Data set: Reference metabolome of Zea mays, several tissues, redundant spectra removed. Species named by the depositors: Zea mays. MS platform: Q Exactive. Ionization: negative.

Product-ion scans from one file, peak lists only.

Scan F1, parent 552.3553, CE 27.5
61.988; 9999

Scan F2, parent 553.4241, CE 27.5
265.217; 9999 / 553.424; 4231

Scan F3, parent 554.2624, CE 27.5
61.988; 9999

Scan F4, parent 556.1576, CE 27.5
61.988; 9999

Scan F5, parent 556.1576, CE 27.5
61.988; 9999

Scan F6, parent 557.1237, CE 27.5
73.029; 360 / 99.926; 770 / 116.929; 9999 / 117.019; 640

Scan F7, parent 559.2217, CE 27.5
99.926; 790 / 116.929; 9999

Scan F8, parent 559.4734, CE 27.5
279.233; 9999

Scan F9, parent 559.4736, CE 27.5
279.233; 9999

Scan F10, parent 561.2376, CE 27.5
99.926; 780 / 116.929; 9999

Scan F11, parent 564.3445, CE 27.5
78.959; 190 / 99.926; 160 / 115.921; 130 / 118.976; 110 / 152.867; 100 / 152.997; 160 / 171.103; 130 / 177.040; 110 / 199.042; 130 / 255.233; 130 / 256.237; 150 / 265.218; 130 / 520.720; 110 / 564.345; 9999

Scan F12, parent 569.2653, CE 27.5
99.926; 600 / 116.928; 9999 / 117.019; 530

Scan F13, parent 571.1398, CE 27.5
99.926; 740 / 116.929; 9999

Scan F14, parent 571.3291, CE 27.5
78.959; 600 / 152.996; 630 / 157.123; 9999

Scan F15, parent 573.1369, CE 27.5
91.019; 3010 / 96.960; 920 / 134.025; 1570 / 134.061; 1130 / 150.056; 1860 / 160.040; 8847 / 162.020; 9999 / 162.056; 4929 / 188.036; 1130 / 204.031; 740 / 206.046; 1850 / 222.041; 2220 / 350.089; 1410 / 573.134; 2500

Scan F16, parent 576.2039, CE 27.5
78.959; 9999 / 99.926; 1590 / 114.949; 890 / 115.921; 1650 / 141.960; 1200 / 152.996; 6181 / 179.892; 2561 / 180.900; 1090 / 196.895; 4150 / 235.918; 910 / 279.233; 3379 / 540.184; 1280 / 558.194; 900 / 576.204; 4270

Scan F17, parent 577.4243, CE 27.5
277.217; 9999 / 577.424; 5268

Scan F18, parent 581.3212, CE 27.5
59.014; 960 / 61.988; 9999 / 78.959; 1250 / 80.965; 480 / 279.233; 2230 / 280.236; 2519 / 281.239; 1889 / 282.242; 800 / 505.315; 530 / 506.316; 1269 / 507.318; 1850

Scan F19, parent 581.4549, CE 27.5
279.233; 9999 / 280.236; 390 / 581.455; 4819

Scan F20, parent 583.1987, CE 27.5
78.959; 9999 / 99.926; 990 / 115.921; 4350 / 116.928; 3110 / 134.895; 2639 / 152.996; 3950 / 179.892; 3000 / 180.900; 2780 / 196.895; 5878 / 235.919; 1160 / 236.926; 1450 / 255.233; 1170 / 475.156; 930 / 583.198; 9379

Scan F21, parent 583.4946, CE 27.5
253.217; 9999

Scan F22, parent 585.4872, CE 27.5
281.249; 9999 / 585.487; 4270

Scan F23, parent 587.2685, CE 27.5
99.926; 830 / 116.929; 9999 / 293.212; 440

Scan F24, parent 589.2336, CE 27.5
78.959; 630 / 96.960; 9999 / 137.024; 370

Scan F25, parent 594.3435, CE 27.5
59.014; 760 / 78.959; 360 / 121.029; 9999 / 122.033; 3340 / 195.139; 560 / 209.046; 2790 / 210.049; 1400 / 277.217; 580 / 295.228; 2290 / 520.305; 1550 / 550.108; 620

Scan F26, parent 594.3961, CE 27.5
99.926; 9999 / 115.921; 830 / 116.928; 460 / 255.233; 1990 / 338.156; 2290 / 594.397; 5141

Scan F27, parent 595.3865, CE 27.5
139.113; 350 / 199.134; 760 / 293.212; 9999

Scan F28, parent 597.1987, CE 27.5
122.037; 1410 / 136.017; 3049 / 149.024; 2790 / 150.032; 9999 / 151.040; 2671 / 165.056; 6611 / 175.041; 1390 / 195.066; 2440 / 282.053; 1340 / 297.077; 1510 / 312.101; 1680 / 357.135; 2910 / 401.125; 3669 / 549.177; 1350

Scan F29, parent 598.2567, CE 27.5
119.050; 4040 / 135.045; 9999 / 145.030; 1290 / 162.056; 600 / 316.167; 630 / 332.162; 880 / 342.146; 1190 / 462.201; 930 / 478.198; 530 / 598.257; 4780

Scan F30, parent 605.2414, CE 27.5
78.959; 9999 / 104.975; 740 / 110.985; 4130 / 136.932; 730 / 137.001; 430 / 167.011; 5927 / 178.943; 3469 / 208.953; 550 / 264.979; 450 / 279.233; 1330 / 282.990; 2230 / 399.162; 1560 / 545.220; 7177

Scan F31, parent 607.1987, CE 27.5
78.959; 9999 / 99.926; 880 / 115.921; 3789 / 116.928; 3320 / 152.996; 4440 / 179.892; 3610 / 180.900; 2700 / 181.908; 820 / 196.895; 5297 / 235.918; 1100 / 236.927; 1470 / 279.233; 1350 / 499.157; 800 / 607.198; 6801

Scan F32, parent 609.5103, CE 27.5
279.233; 9999 / 280.236; 460

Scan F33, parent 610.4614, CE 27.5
53.521; 7670 / 55.884; 6879 / 91.686; 8559 / 125.584; 7519 / 233.790; 8481 / 284.116; 8261 / 485.450; 9999

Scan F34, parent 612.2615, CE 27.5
99.926; 590 / 116.929; 9999

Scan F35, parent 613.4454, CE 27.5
116.929; 1050 / 117.929; 350 / 171.103; 6518 / 249.223; 390 / 277.217; 8808 / 295.228; 9999 / 296.231; 310 / 317.210; 4370 / 361.200; 310 / 613.446; 9760

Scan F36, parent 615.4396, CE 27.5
163.113; 9999 / 307.228; 3159 / 339.233; 5288

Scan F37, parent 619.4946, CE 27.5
265.217; 9999 / 266.221; 390

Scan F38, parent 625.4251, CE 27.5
167.107; 350 / 293.212; 870 / 295.228; 480 / 311.223; 9999 / 312.226; 440 / 589.449; 600

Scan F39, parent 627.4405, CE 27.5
171.103; 410 / 211.134; 430 / 269.249; 9999 / 279.233; 2130 / 293.213; 660 / 311.223; 1850 / 329.234; 480 / 591.463; 1800

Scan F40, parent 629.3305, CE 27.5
78.959; 500 / 110.985; 440 / 281.249; 9999 / 282.253; 340 / 449.268; 2629

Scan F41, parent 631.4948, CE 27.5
277.217; 9999

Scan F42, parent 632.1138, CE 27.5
78.959; 670 / 96.960; 9999 / 116.928; 420 / 149.012; 370

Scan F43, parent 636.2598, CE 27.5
99.926; 510 / 116.928; 9999 / 279.233; 340

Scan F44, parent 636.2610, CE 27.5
99.926; 640 / 116.929; 9999

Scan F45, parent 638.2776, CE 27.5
99.926; 460 / 116.929; 9999

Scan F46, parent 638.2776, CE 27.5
99.926; 540 / 116.929; 9999

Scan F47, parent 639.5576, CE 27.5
281.249; 9999 / 282.252; 410

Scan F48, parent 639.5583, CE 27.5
279.234; 360 / 280.236; 450 / 281.249; 9999 / 282.252; 500

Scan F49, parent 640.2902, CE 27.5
78.959; 630 / 128.035; 1450 / 150.017; 1700 / 167.044; 1120 / 168.028; 570 / 181.059; 2209 / 207.039; 1310 / 221.055; 900 / 238.081; 1670 / 250.081; 730 / 253.027; 490 / 294.072; 1210 / 328.059; 9999 / 640.287; 1040

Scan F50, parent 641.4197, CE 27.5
249.223; 340 / 293.213; 2300 / 311.223; 9999 / 587.431; 560 / 605.443; 2920

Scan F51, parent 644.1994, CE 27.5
61.988; 9999 / 134.037; 350

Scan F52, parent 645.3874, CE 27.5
117.035; 1030 / 134.037; 9999 / 149.061; 560 / 193.051; 6440 / 451.329; 1160

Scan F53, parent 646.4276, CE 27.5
99.926; 9999 / 115.921; 1030 / 116.929; 570 / 281.249; 2280 / 364.172; 2030 / 646.428; 6908

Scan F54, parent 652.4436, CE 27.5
61.988; 9999

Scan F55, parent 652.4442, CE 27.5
61.988; 9999

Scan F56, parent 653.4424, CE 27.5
151.969; 100 / 160.017; 220 / 169.146; 120 / 175.040; 110 / 456.758; 130 / 536.182; 140 / 653.443; 9999

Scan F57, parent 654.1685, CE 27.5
61.988; 9999

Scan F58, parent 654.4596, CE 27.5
61.988; 9999

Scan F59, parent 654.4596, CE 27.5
61.988; 9999

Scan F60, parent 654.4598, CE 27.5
61.988; 9999 / 295.264; 380

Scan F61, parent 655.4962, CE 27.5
301.217; 9999 / 302.220; 350

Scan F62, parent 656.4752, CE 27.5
61.988; 9999

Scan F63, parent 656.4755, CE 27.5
61.988; 9999

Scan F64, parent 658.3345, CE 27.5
59.014; 9999 / 141.017; 3750

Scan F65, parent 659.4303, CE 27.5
171.103; 950 / 201.114; 680 / 227.202; 1319 / 281.248; 2290 / 293.212; 1060 / 311.223; 9999 / 329.234; 1750 / 623.456; 3540

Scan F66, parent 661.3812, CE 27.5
95.050; 420 / 105.035; 1280 / 121.029; 5898 / 133.029; 9999 / 134.038; 320 / 135.045; 500 / 150.032; 790 / 177.019; 530 / 209.046; 6757

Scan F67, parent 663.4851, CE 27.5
57.035; 390 / 113.097; 1800 / 275.202; 540 / 293.213; 9999 / 294.215; 460

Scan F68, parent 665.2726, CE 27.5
134.037; 9999 / 135.045; 3091 / 137.024; 1369 / 149.061; 5341 / 165.019; 9760 / 179.035; 1440 / 180.043; 4809 / 195.066; 4060 / 210.054; 1100 / 225.077; 1930 / 273.089; 930 / 274.096; 3410 / 289.120; 4021 / 439.188; 5991

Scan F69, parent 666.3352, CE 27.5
61.988; 9999

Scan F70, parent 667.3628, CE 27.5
78.959; 380 / 94.906; 160 / 152.996; 720 / 277.217; 260 / 336.018; 180 / 359.986; 180 / 438.233; 180 / 507.467; 200 / 593.273; 440 / 607.372; 270 / 667.363; 9999

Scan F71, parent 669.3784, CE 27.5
61.988; 390 / 78.959; 230 / 126.148; 180 / 343.251; 270 / 669.378; 9999

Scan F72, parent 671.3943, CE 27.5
61.988; 2871 / 78.959; 880 / 152.995; 320 / 210.862; 230 / 270.965; 230 / 279.234; 420 / 409.984; 260 / 595.293; 440 / 671.396; 9999

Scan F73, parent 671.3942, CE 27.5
61.988; 310 / 86.054; 250 / 183.947; 330 / 435.462; 330 / 671.393; 9999

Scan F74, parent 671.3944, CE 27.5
61.988; 3330 / 127.838; 300 / 131.052; 370 / 169.152; 360 / 219.979; 390 / 230.243; 370 / 243.010; 400 / 329.745; 380 / 380.465; 390 / 605.957; 460 / 671.393; 9999

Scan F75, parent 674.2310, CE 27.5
144.046; 750 / 148.040; 360 / 160.040; 2309 / 162.056; 9999 / 188.035; 6039 / 206.046; 7387 / 230.046; 450 / 248.057; 2719 / 410.111; 370 / 512.180; 860 / 674.231; 5200

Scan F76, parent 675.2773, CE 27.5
78.959; 6630 / 96.970; 1629 / 152.996; 8627 / 223.001; 1150 / 241.013; 2430 / 277.217; 6249 / 315.051; 950 / 593.275; 9999 / 594.281; 490

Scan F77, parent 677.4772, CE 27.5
102.853; 9999 / 112.999; 8197 / 138.116; 8134 / 253.759; 8959

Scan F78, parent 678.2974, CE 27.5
116.928; 8637 / 130.915; 6327 / 262.863; 7167 / 380.717; 7641 / 464.728; 8700 / 510.242; 7690 / 678.304; 9999

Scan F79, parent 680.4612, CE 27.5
61.988; 9999

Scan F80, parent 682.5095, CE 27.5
148.044; 3999 / 225.223; 350 / 261.223; 330 / 304.265; 1639 / 318.281; 870 / 362.271; 1120 / 410.274; 9999 / 411.275; 410

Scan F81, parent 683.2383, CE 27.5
134.037; 7192 / 135.045; 2090 / 149.061; 4990 / 274.096; 780 / 289.120; 910 / 297.078; 1050 / 312.101; 1739 / 327.125; 1570 / 449.137; 660 / 479.182; 3149 / 599.204; 800 / 617.252; 5458 / 629.252; 9999 / 647.266; 1180

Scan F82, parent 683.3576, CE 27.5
65.045; 190 / 193.084; 460 / 448.830; 240 / 632.701; 310 / 683.358; 9999

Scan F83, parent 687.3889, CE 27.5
119.050; 240 / 255.234; 350 / 281.249; 930 / 518.092; 230 / 687.389; 9999

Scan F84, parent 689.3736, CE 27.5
99.926; 9999 / 100.933; 780 / 115.921; 6801 / 116.929; 8427 / 255.233; 1340 / 256.237; 1390 / 281.248; 3610 / 282.252; 3520 / 283.254; 830 / 375.128; 1100 / 377.143; 3740 / 391.122; 1140 / 671.364; 3000 / 689.375; 5429

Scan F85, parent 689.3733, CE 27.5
99.926; 9018 / 115.921; 7167 / 116.928; 9999 / 255.233; 1180 / 256.237; 670 / 257.238; 350 / 281.249; 2300 / 282.252; 2419 / 283.256; 350 / 377.143; 2549 / 391.122; 970 / 671.358; 380 / 689.374; 4689

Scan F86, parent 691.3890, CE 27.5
99.926; 9350 / 100.933; 570 / 115.921; 5869 / 116.928; 9999 / 279.232; 620 / 375.127; 820 / 393.138; 2430 / 411.147; 360 / 673.378; 350 / 691.389; 4951

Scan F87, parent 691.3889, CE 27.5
99.926; 9999 / 115.921; 8129 / 116.928; 9149 / 271.027; 1080 / 279.234; 1030 / 375.128; 460 / 393.138; 950 / 691.389; 5888

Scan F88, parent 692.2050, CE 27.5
59.014; 480 / 71.014; 490 / 132.046; 480 / 144.046; 810 / 147.033; 430 / 160.040; 3120 / 162.056; 9999 / 178.051; 400 / 188.035; 4951 / 206.046; 6469 / 248.057; 1429 / 368.100; 380 / 530.152; 4799 / 692.205; 1560

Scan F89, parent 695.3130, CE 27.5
59.014; 9999 / 78.959; 490 / 695.313; 2529

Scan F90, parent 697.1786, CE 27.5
59.014; 9999

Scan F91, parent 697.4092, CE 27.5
249.223; 330 / 293.212; 7089 / 311.223; 9999 / 312.227; 320 / 349.170; 310 / 385.147; 480
